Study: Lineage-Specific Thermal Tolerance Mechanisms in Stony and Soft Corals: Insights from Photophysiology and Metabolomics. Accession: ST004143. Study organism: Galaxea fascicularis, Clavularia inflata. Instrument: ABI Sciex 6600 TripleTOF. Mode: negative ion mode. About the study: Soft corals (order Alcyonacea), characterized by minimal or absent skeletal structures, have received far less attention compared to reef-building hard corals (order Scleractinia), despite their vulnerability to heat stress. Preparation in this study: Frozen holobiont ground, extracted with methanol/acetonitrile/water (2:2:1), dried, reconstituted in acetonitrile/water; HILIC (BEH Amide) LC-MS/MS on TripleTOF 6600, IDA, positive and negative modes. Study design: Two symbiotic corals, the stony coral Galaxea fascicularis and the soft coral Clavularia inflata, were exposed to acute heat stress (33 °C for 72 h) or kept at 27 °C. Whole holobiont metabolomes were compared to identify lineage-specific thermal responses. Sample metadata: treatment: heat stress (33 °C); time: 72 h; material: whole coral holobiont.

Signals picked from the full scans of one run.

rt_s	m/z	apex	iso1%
85	206.004	6.9e5	-
85	287.165	2.8e6	-
85	243.197	1.4e6	-
85	167.108	7.7e5	-
85	118.918	5.0e5	-
86	289.181	4.2e6	-
86	645.434	2.2e6	40
86	85.007	2.2e6	-
86	285.207	1.3e6	-
86	253.108	9.7e5	-
86	151.113	7.4e5	-
86	121.030	7.0e5	-
86	1018.537	6.1e5	-
86	210.027	6.0e5	-
86	95.014	5.9e5	-
86	538.270	5.2e5	-
87	532.386	5.5e6	-
87	786.530	3.2e6	44
87	813.548	3.0e6	59
87	115.076	2.6e6	-
87	125.097	1.4e6	-
87	269.191	1.0e6	-
87	840.498	9.5e5	73
87	83.395	9.2e5	-
87	570.490	8.2e5	-
87	779.582	5.9e5	-
87	776.560	5.7e5	-
87	212.021	5.2e5	-
87	98.025	5.3e6	-
87	283.191	3.8e6	22
87	838.616	2.4e6	-
87	951.572	2.2e6	-
87	849.582	2.2e6	63
87	261.186	1.5e6	-
87	378.265	1.5e6	-
87	447.134	1.5e6	-
87	110.025	1.2e6	-
87	956.545	1.1e6	-
87	835.565	1.0e6	-
87	595.381	9.9e5	-
87	794.609	8.3e5	-
87	931.540	6.8e5	-
87	465.304	5.3e5	-
88	281.176	5.0e6	19
88	169.087	3.8e6	-
88	375.290	3.5e6	21
88	518.370	2.5e6	-
88	411.312	2.4e6	25
88	799.532	1.6e6	-
88	85.008	1.0e6	-
88	86.001	9.8e5	-
88	140.035	7.8e5	-
89	772.512	1.3e6	-
89	927.511	9.2e5	-
89	720.498	6.4e5	-
89	196.025	5.1e5	-
89	952.576	1.3e6	-
89	172.106	1.1e6	-
89	181.016	8.8e5	-
89	930.530	8.5e5	-
89	124.004	8.4e5	-
89	791.543	8.3e5	-
89	893.640	8.0e5	73
89	216.016	5.9e5	-
90	722.519	1.7e6	44
90	838.524	8.5e5	-
90	243.175	8.4e5	-
90	519.373	7.6e5	-
90	778.576	7.1e5	-
90	735.533	6.9e5	-
90	137.011	6.0e5	-
90	184.026	5.6e5	-
91	349.202	6.4e6	23
91	906.635	1.8e6	53
91	211.134	1.7e6	-
91	121.029	5.4e5	-
91	283.155	9.0e5	-
91	878.602	7.7e5	-
91	187.113	6.7e5	-
91	698.558	6.3e5	-
92	171.103	8.9e6	-
92	857.603	2.2e6	-
92	503.359	2.1e6	31
92	341.084	2.0e6	-
92	183.103	1.9e6	-
92	708.507	1.3e6	71
92	127.004	1.2e6	-
92	289.166	1.1e6	-
92	279.160	9.4e5	-
92	991.514	7.1e5	-
92	287.202	6.1e5	-
92	852.592	6.0e5	-
93	792.554	9.1e5	-
93	89.014	9.4e6	-
93	108.020	6.2e6	-
93	903.551	1.8e6	-
93	133.016	1.1e6	-
93	257.078	8.0e5	-
93	221.032	6.8e5	-
93	843.549	5.3e5	-
94	837.613	4.2e6	-
94	359.223	3.2e6	25
94	847.561	1.1e6	-
94	830.581	9.9e5	-
94	829.570	7.9e5	-
94	451.319	7.5e5	-
94	177.989	6.0e5	-
94	319.228	5.8e5	-
94	112.986	5.0e5	-
95	794.568	1.2e6	73
95	823.603	1.1e6	-
95	841.613	1.0e6	-
95	602.464	7.9e5	-
95	784.622	6.6e5	-
95	1018.537	5.3e5	-
95	121.041	5.2e5	-
95	935.577	4.6e6	59
95	793.557	6.9e5	-
95	573.276	5.9e5	-
95	98.036	5.4e5	-
95	115.015	5.1e5	-
96	488.315	1.0e6	-
96	86.001	8.7e5	-
96	572.317	7.3e5	-
96	546.256	7.3e5	-
96	152.986	7.2e5	-
96	790.539	1.5e6	-
96	608.308	1.3e6	-
96	228.074	1.1e6	-
96	586.433	1.0e6	-
96	839.618	9.4e5	-
96	474.299	8.9e5	-
96	767.581	8.4e5	-
96	72.009	5.3e5	-
97	671.449	1.2e6	38
97	904.553	9.6e5	-
97	856.635	7.6e5	-
97	574.287	7.6e5	-
97	673.465	6.5e5	-
97	321.083	5.2e5	-
98	460.283	7.1e6	30
98	547.271	1.1e6	-
98	610.323	7.2e5	-
98	1071.562	5.9e5	-
98	635.413	3.5e6	32
98	85.007	2.0e6	-
98	864.577	1.4e6	-
98	103.017	1.1e6	-
98	84.020	6.4e5	-
98	206.021	5.1e5	-
99	643.418	1.8e6	38
99	251.202	9.3e5	-
99	215.165	8.4e5	-
99	234.016	7.6e5	-
99	158.036	6.6e5	-
99	446.267	6.2e5	-
99	848.565	5.9e5	-
99	173.036	5.1e5	-
99	231.016	5.1e5	-
100	852.598	6.3e5	-
100	180.005	6.2e5	-
100	451.283	1.4e6	-
100	86.001	1.0e6	-
100	866.593	9.1e5	-
100	181.087	7.9e5	-
100	324.921	6.8e5	-
100	140.010	5.2e5	-
100	216.016	5.2e5	-
101	676.429	1.4e6	-
101	868.607	1.3e6	-
101	850.571	6.6e5	-
101	150.992	6.1e5	-
101	98.976	5.5e5	-
102	347.259	5.2e6	25
102	462.300	2.1e6	-
102	383.280	2.0e6	-
102	621.397	1.5e6	-
102	594.377	1.0e6	-
102	570.402	9.8e5	-
102	85.002	8.3e5	-
102	525.238	6.0e5	-
102	419.257	5.0e5	-
102	662.412	1.1e6	-
102	587.392	9.0e5	-
102	226.072	6.3e5	-
102	180.030	5.6e5	-
102	269.249	5.5e5	-
103	607.381	1.0e7	35
103	135.031	7.2e6	-
103	580.363	6.9e6	33
103	568.280	3.9e6	-
103	85.008	9.9e5	-
103	86.001	9.8e5	-
103	630.398	8.8e5	-
103	865.580	7.0e5	-
103	243.018	6.0e5	-
103	73.041	5.3e5	-
104	902.604	1.5e6	-
104	648.397	9.7e6	39
104	810.584	1.2e6	-
104	870.587	1.0e6	-
104	285.271	6.1e5	-
105	75.009	8.6e6	-
105	898.622	1.5e6	57
105	171.031	8.5e5	-
105	583.363	7.2e5	-
105	227.093	6.4e5	-
105	884.606	6.0e5	-
105	79.018	5.3e5	-
105	88.015	5.2e5	-
105	222.044	5.1e5	-
106	858.610	3.8e6	-
106	327.218	2.3e6	-
106	563.323	1.3e6	-
106	542.370	7.5e5	-
106	148.999	6.0e5	-
106	322.923	5.9e5	-
106	116.934	5.6e5	-
106	650.456	5.3e5	-
106	160.052	5.1e5	-
106	530.370	5.4e6	31
106	327.233	2.7e6	22
106	170.047	1.0e6	-
106	277.060	8.6e5	-
106	871.588	7.8e5	-
106	209.058	6.9e5	-
106	345.094	6.6e5	-
106	763.512	5.9e5	-
106	180.034	5.9e5	-
107	809.583	2.7e6	-
107	606.328	1.1e6	-
107	903.608	9.0e5	-
107	593.366	6.2e5	-
107	173.058	6.0e5	-
107	634.382	5.8e5	-
108	636.442	1.5e6	-
108	101.061	1.3e6	-
108	852.592	7.2e5	-
108	516.354	5.9e5	-
108	138.020	5.8e5	-
108	859.614	2.6e6	26
108	840.571	2.1e6	-
108	266.034	1.8e6	-
108	533.409	1.5e6	-
108	576.413	9.3e5	-
108	107.044	7.1e5	-
108	94.030	6.5e5	-
108	140.035	6.5e5	-
109	437.304	7.7e6	30
109	301.217	5.4e6	24
109	325.202	3.1e6	-
109	537.307	1.5e6	-
109	739.515	1.3e6	-
109	351.254	8.4e5	-
109	333.171	7.9e5	-
109	172.106	6.5e5	-
109	262.047	5.2e5	-
110	841.591	3.3e6	-
110	784.574	2.3e6	-
110	580.314	1.2e6	-
110	762.507	1.0e6	-
110	865.510	9.7e5	-
110	226.072	7.8e5	-
110	114.936	6.8e5	-
110	896.529	6.7e5	-
110	519.391	6.5e5	-
110	404.266	6.4e5	-
110	1071.562	6.4e5	-
110	823.557	2.0e6	-
110	95.050	1.2e6	-
110	329.176	1.1e6	-
110	862.585	1.0e6	-
110	558.329	9.9e5	-
110	838.523	9.4e5	-
110	536.308	7.8e5	-
110	177.990	7.3e5	-
110	772.582	7.1e5	-
110	257.239	6.0e5	-
110	713.540	5.8e5	-
111	323.187	3.8e6	-
111	193.087	1.7e6	-
111	515.323	1.4e6	-
111	86.001	9.9e5	-
111	304.131	9.4e5	-
111	861.583	9.2e5	-
111	839.619	6.6e5	-
111	208.063	5.8e5	-
112	279.233	5.1e6	23
112	534.329	3.5e6	29
112	541.269	1.9e6	-
112	548.380	1.8e6	-
112	149.097	1.8e6	-
112	565.396	1.8e6	-
112	423.288	1.7e6	-
112	527.300	1.3e6	-
112	765.526	1.3e6	-
112	703.371	9.0e5	-
112	491.323	5.2e6	33
112	169.087	4.7e6	-
112	505.375	4.2e6	25
112	270.207	1.0e6	-
112	293.916	9.9e5	-
112	793.553	9.2e5	-
112	699.496	9.0e5	-
112	175.026	8.7e5	-
112	156.057	8.0e5	-
112	163.026	7.9e5	-
112	115.004	7.4e5	-
112	756.554	7.4e5	-
112	118.918	7.0e5	-
112	176.035	6.9e5	-
113	545.253	9.1e6	27
113	277.217	5.4e6	22
113	572.272	4.0e6	36
113	289.913	3.7e6	-
113	551.344	2.3e6	45
113	1019.558	2.0e6	65
113	193.000	1.5e6	-
113	363.181	1.2e6	-
113	172.993	9.5e5	-
113	255.176	9.3e5	-
113	235.082	8.7e5	-
113	85.008	8.2e5	-
113	121.052	8.0e5	-
113	879.502	7.5e5	-
113	72.009	6.3e5	-
114	613.287	6.9e6	36
114	236.990	4.7e6	-
114	337.899	4.4e6	-
114	810.647	4.0e6	56
114	197.013	4.0e6	-
114	547.271	3.5e6	31
114	615.302	3.5e6	31
114	309.207	2.2e6	-
114	574.288	2.0e6	-
114	513.307	1.8e6	-
114	1021.572	1.8e6	75
114	828.598	1.6e6	-
114	555.278	1.5e6	-
114	927.511	8.9e5	-
114	795.568	8.4e5	-
114	863.495	7.2e5	-
114	602.464	1.0e7	37
114	571.313	7.2e6	37
114	229.196	4.4e6	23
114	291.911	4.1e6	-
114	365.197	3.6e6	26
114	845.612	3.3e6	51
114	251.202	1.7e6	-
114	820.596	1.4e6	-
114	556.279	1.4e6	-
114	345.171	1.3e6	-
114	692.458	1.1e6	-
114	212.057	1.0e6	-
114	832.607	1.0e6	-
114	319.155	8.4e5	-
114	183.067	7.8e5	-
114	523.256	7.4e5	-
114	866.515	7.2e5	-
115	161.046	1.1e7	-
115	796.631	9.1e6	52
115	292.913	6.6e6	-
115	886.627	3.3e6	53
115	638.432	3.0e6	-
115	272.078	2.2e6	-
115	319.228	2.0e6	-
115	409.273	1.6e6	-
115	341.902	1.0e6	-
115	80.965	9.3e5	-
115	204.051	8.9e5	-
115	174.043	7.5e5	-
115	289.181	7.0e5	-
115	124.015	6.6e5	-
116	152.986	7.8e6	-
116	337.239	5.0e6	23
116	103.004	4.3e6	-
116	307.192	3.2e6	-
116	226.030	1.7e6	-
116	613.411	1.2e6	-
116	96.045	1.1e6	-
116	96.057	7.2e5	-
116	294.910	6.4e6	-
116	292.067	4.5e6	-
116	71.014	2.3e6	-
116	251.052	1.6e6	-
116	86.958	1.5e6	-
116	133.052	1.5e6	-
116	221.067	1.5e6	-
116	602.552	1.4e6	-
116	804.577	1.2e6	-
116	872.614	1.0e6	-
116	212.956	9.5e5	-
116	87.070	9.4e5	-
116	814.561	8.4e5	-
116	213.113	7.1e5	-
117	287.165	9.7e6	22
117	340.898	8.3e6	-
117	224.033	5.6e6	-
117	300.076	4.1e6	-
117	101.024	3.5e6	-
